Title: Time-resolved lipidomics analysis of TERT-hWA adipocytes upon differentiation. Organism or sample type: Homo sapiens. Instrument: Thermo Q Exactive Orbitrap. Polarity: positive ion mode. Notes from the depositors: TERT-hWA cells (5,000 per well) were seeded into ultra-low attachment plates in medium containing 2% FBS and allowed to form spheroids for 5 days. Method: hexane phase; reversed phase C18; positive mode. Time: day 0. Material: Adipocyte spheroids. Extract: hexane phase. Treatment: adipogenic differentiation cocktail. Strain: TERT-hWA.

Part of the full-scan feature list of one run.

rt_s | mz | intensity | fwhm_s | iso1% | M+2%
371 | 688.764 | 3.7e4 | 72 | - | -
371 | 317.886 | 3.0e4 | 32 | - | -
373 | 730.246 | 1.5e5 | 11 | 68 | 52
373 | 478.336 | 1.2e5 | 54 | - | -
373 | 364.358 | 8.7e4 | 21 | - | -
373 | 674.775 | 4.0e4 | 281 | - | -
373 | 434.385 | 4.0e4 | 21 | - | -
373 | 428.411 | 3.2e4 | 43 | - | -
373 | 702.538 | 3.2e4 | 29 | - | -
373 | 259.206 | 2.8e4 | 32 | - | -
376 | 962.636 | 1.7e5 | 19 | 66 | -
376 | 504.322 | 3.3e4 | 21 | - | -
378 | 983.566 | 2.3e5 | 19 | 64 | 29
378 | 967.592 | 1.2e5 | 19 | 64 | -
378 | 990.669 | 5.9e4 | 16 | 75 | -
378 | 444.287 | 4.6e4 | 243 | - | -
378 | 332.916 | 3.4e4 | 32 | - | -
378 | 294.264 | 3.3e4 | 40 | - | -
378 | 631.809 | 3.0e4 | 43 | - | -
381 | 426.432 | 4.0e4 | 85 | - | -
384 | 521.270 | 1.2e5 | 13 | - | -
384 | 831.576 | 9.7e4 | 45 | 63 | -
384 | 622.390 | 6.1e4 | 11 | - | -
384 | 640.537 | 6.0e4 | 11 | - | -
384 | 859.607 | 4.2e4 | 19 | - | -
384 | 286.274 | 2.9e4 | 21 | - | -
386 | 578.422 | 5.8e4 | 11 | - | -
386 | 334.837 | 4.2e4 | 514 | - | -
389 | 482.325 | 6.8e4 | 40 | - | -
392 | 324.327 | 2.2e5 | 11 | - | -
392 | 596.511 | 8.3e4 | 13 | - | -
392 | 411.290 | 4.9e4 | 11 | - | -
392 | 742.763 | 3.1e4 | 51 | - | -
394 | 345.337 | 8.9e4 | 35 | - | -
394 | 272.259 | 4.3e4 | 114 | - | -
394 | 495.834 | 3.9e4 | 270 | - | -
394 | 563.822 | 3.8e4 | 53 | - | -
394 | 390.395 | 3.6e4 | 24 | - | -
394 | 358.332 | 3.6e4 | 16 | - | -
397 | 590.434 | 2.2e5 | 8 | - | -
397 | 307.857 | 3.6e4 | 97 | - | -
397 | 302.233 | 3.4e4 | 58 | - | -
397 | 283.153 | 3.3e4 | 77 | - | -
397 | 368.872 | 3.3e4 | 40 | - | -
397 | 252.181 | 3.0e4 | 37 | - | -
400 | 552.484 | 9.8e4 | 16 | - | -
400 | 399.348 | 6.9e4 | 35 | - | -
400 | 476.373 | 3.9e4 | 19 | - | -
400 | 286.202 | 3.9e4 | 77 | - | -
400 | 340.212 | 3.0e4 | 13 | - | -
402 | 606.417 | 2.2e5 | 11 | 34 | -
402 | 589.390 | 2.2e5 | 11 | - | -
402 | 397.332 | 1.6e5 | 8 | - | -
402 | 442.390 | 1.5e5 | 13 | - | -
402 | 627.346 | 1.4e5 | 11 | - | -
402 | 611.372 | 1.1e5 | 11 | - | -
402 | 536.167 | 5.0e4 | 166 | - | -
402 | 390.250 | 5.0e4 | 85 | - | -
402 | 431.317 | 4.7e4 | 19 | - | -
402 | 375.067 | 4.1e4 | 281 | - | -
402 | 350.988 | 3.9e4 | 51 | - | -
402 | 462.147 | 3.8e4 | 45 | - | -
402 | 453.299 | 3.7e4 | 16 | - | -
402 | 820.779 | 3.7e4 | 32 | - | -
402 | 313.236 | 3.3e4 | 29 | - | -
402 | 349.061 | 3.2e4 | 56 | - | -
405 | 391.108 | 3.3e4 | 37 | - | -
405 | 408.919 | 3.2e4 | 21 | - | -
408 | 404.332 | 1.4e5 | 11 | - | -
408 | 596.224 | 7.0e4 | 11 | - | -
408 | 405.335 | 6.5e4 | 13 | - | -
408 | 421.890 | 3.1e4 | 16 | - | -
410 | 508.458 | 1.2e5 | 16 | - | -
410 | 399.178 | 3.6e4 | 21 | - | -
410 | 541.451 | 3.2e4 | 16 | - | -
410 | 252.998 | 2.9e4 | 24 | - | -
413 | 251.164 | 6.1e4 | 157 | - | -
413 | 311.222 | 5.4e4 | 11 | - | -
413 | 288.217 | 5.0e4 | 399 | - | -
413 | 377.303 | 4.8e4 | 19 | - | -
413 | 845.591 | 3.8e4 | 13 | - | -
413 | 269.175 | 3.8e4 | 77 | - | -
413 | 359.859 | 3.2e4 | 19 | - | -
416 | 253.180 | 1.8e5 | 19 | - | -
416 | 360.324 | 1.5e5 | 11 | - | -
416 | 532.402 | 1.1e5 | 11 | - | -
416 | 509.326 | 8.1e4 | 21 | - | -
416 | 295.227 | 5.0e4 | 32 | - | -
416 | 440.447 | 3.2e4 | 29 | - | -
418 | 517.333 | 1.4e5 | 11 | - | -
418 | 504.860 | 1.2e5 | 546 | - | -
418 | 595.377 | 1.0e5 | 11 | - | -
421 | 488.396 | 1.8e5 | 35 | 33 | 70
421 | 493.351 | 1.6e5 | 29 | 24 | -
421 | 464.432 | 1.4e5 | 16 | - | -
421 | 514.876 | 3.6e4 | 58 | - | -
421 | 430.842 | 3.1e4 | 37 | - | -
424 | 516.427 | 1.8e5 | 24 | 32 | -
424 | 326.342 | 1.2e5 | 50 | 25 | -
424 | 352.233 | 4.7e4 | 104 | - | -
424 | 308.207 | 3.2e4 | 32 | - | -
424 | 327.178 | 3.1e4 | 50 | - | -
424 | 276.181 | 3.1e4 | 35 | - | -
424 | 328.249 | 3.1e4 | 11 | - | -
424 | 292.212 | 3.0e4 | 19 | - | -
424 | 564.815 | 2.9e4 | 21 | - | -
426 | 580.229 | 1.5e5 | 27 | 52 | 29
426 | 479.354 | 1.5e5 | 8 | - | -
426 | 480.355 | 9.4e4 | 24 | - | -
426 | 458.421 | 5.3e4 | 40 | - | -
426 | 604.791 | 5.3e4 | 396 | - | -
426 | 371.102 | 5.1e4 | 27 | - | -
426 | 350.218 | 4.9e4 | 297 | - | -
426 | 300.254 | 3.7e4 | 93 | - | -
426 | 336.239 | 3.7e4 | 64 | - | -
426 | 332.244 | 3.6e4 | 27 | - | -
426 | 290.160 | 3.5e4 | 19 | - | -
426 | 344.207 | 3.0e4 | 21 | - | -
429 | 445.332 | 1.0e5 | 34 | - | -
429 | 467.314 | 9.6e4 | 29 | - | -
429 | 557.446 | 3.7e4 | 141 | - | -
429 | 420.261 | 3.5e4 | 32 | - | -
432 | 541.296 | 9.7e4 | 11 | - | -
432 | 340.358 | 6.4e4 | 19 | - | -
432 | 258.170 | 3.9e4 | 98 | - | -
434 | 420.406 | 1.7e5 | 19 | - | -
434 | 687.416 | 1.5e5 | 11 | - | -
434 | 901.653 | 5.4e4 | 19 | - | -
437 | 300.896 | 2.3e5 | 772 | - | -
437 | 1159.687 | 1.6e5 | 11 | - | -
437 | 1138.757 | 9.9e4 | 11 | 89 | -
437 | 1143.713 | 6.6e4 | 11 | - | -
437 | 393.288 | 5.2e4 | 74 | - | -
437 | 306.192 | 4.1e4 | 99 | - | -
437 | 258.207 | 4.0e4 | 88 | - | -
437 | 407.334 | 3.5e4 | 40 | - | -
437 | 377.327 | 3.0e4 | 19 | - | -
440 | 368.883 | 2.2e5 | 659 | - | -
440 | 766.779 | 5.4e4 | 311 | - | -
440 | 373.070 | 4.7e4 | 101 | - | -
440 | 631.809 | 2.9e4 | 42 | - | -
442 | 448.400 | 6.0e4 | 34 | - | -
442 | 620.777 | 5.6e4 | 348 | - | -
442 | 902.657 | 4.1e4 | 13 | - | -
442 | 251.201 | 4.1e4 | 96 | - | -
442 | 253.143 | 3.9e4 | 58 | - | -
445 | 931.644 | 1.3e5 | 21 | 60 | -
445 | 469.302 | 7.7e4 | 34 | - | -
445 | 288.181 | 6.6e4 | 426 | - | -
445 | 594.395 | 5.4e4 | 19 | - | -
445 | 747.482 | 4.2e4 | 16 | - | -
445 | 505.401 | 4.1e4 | 34 | - | -
445 | 911.717 | 4.0e4 | 11 | - | -
445 | 257.100 | 3.4e4 | 18 | - | -
447 | 694.460 | 1.3e5 | 8 | - | -
447 | 495.414 | 1.2e5 | 40 | - | -
447 | 549.337 | 7.3e4 | 21 | - | -
447 | 776.808 | 4.8e4 | 262 | - | -
447 | 537.318 | 4.8e4 | 34 | - | -
447 | 349.238 | 4.6e4 | 42 | - | -
447 | 887.638 | 4.5e4 | 37 | - | -
450 | 366.373 | 2.1e5 | 11 | - | -
450 | 376.379 | 1.3e5 | 16 | - | -
450 | 469.295 | 8.8e4 | 42 | - | -
450 | 359.352 | 5.7e4 | 18 | - | -
450 | 404.410 | 5.6e4 | 18 | - | -
450 | 606.788 | 5.5e4 | 399 | - | -
450 | 336.238 | 3.8e4 | 26 | - | -
450 | 253.216 | 3.8e4 | 42 | - | -
450 | 508.857 | 3.5e4 | 29 | - | -
450 | 368.872 | 3.1e4 | 29 | - | -
453 | 1039.701 | 2.2e5 | 8 | - | -
453 | 420.290 | 2.1e5 | 11 | - | -
453 | 289.180 | 8.5e4 | 34 | - | -
453 | 411.172 | 4.7e4 | 13 | - | -
453 | 834.766 | 4.0e4 | 193 | - | -
453 | 628.195 | 2.9e4 | 37 | - | -
455 | 459.254 | 1.5e5 | 11 | - | -
455 | 415.186 | 6.2e4 | 286 | - | -
455 | 301.901 | 5.2e4 | 396 | - | -
455 | 326.269 | 3.7e4 | 40 | - | -
458 | 344.207 | 3.0e4 | 24 | - | -
461 | 444.406 | 2.3e5 | 16 | 25 | -
461 | 427.380 | 1.2e5 | 18 | - | -
461 | 724.507 | 7.3e4 | 16 | - | -
461 | 286.202 | 3.9e4 | 191 | - | -
461 | 390.250 | 3.8e4 | 26 | - | -
463 | 696.475 | 7.2e4 | 11 | - | -
463 | 580.458 | 5.4e4 | 34 | - | -
463 | 427.847 | 4.5e4 | 348 | - | -
463 | 316.249 | 3.9e4 | 198 | - | -
463 | 252.181 | 3.3e4 | 26 | - | -
466 | 649.402 | 2.0e5 | 8 | - | -
466 | 340.358 | 1.9e5 | 11 | - | -
466 | 307.191 | 1.6e5 | 16 | - | -
466 | 559.380 | 8.8e4 | 11 | - | -
466 | 447.373 | 8.1e4 | 37 | - | -
466 | 910.714 | 7.7e4 | 29 | - | -
466 | 562.484 | 7.5e4 | 45 | - | -
466 | 534.416 | 6.5e4 | 37 | - | -
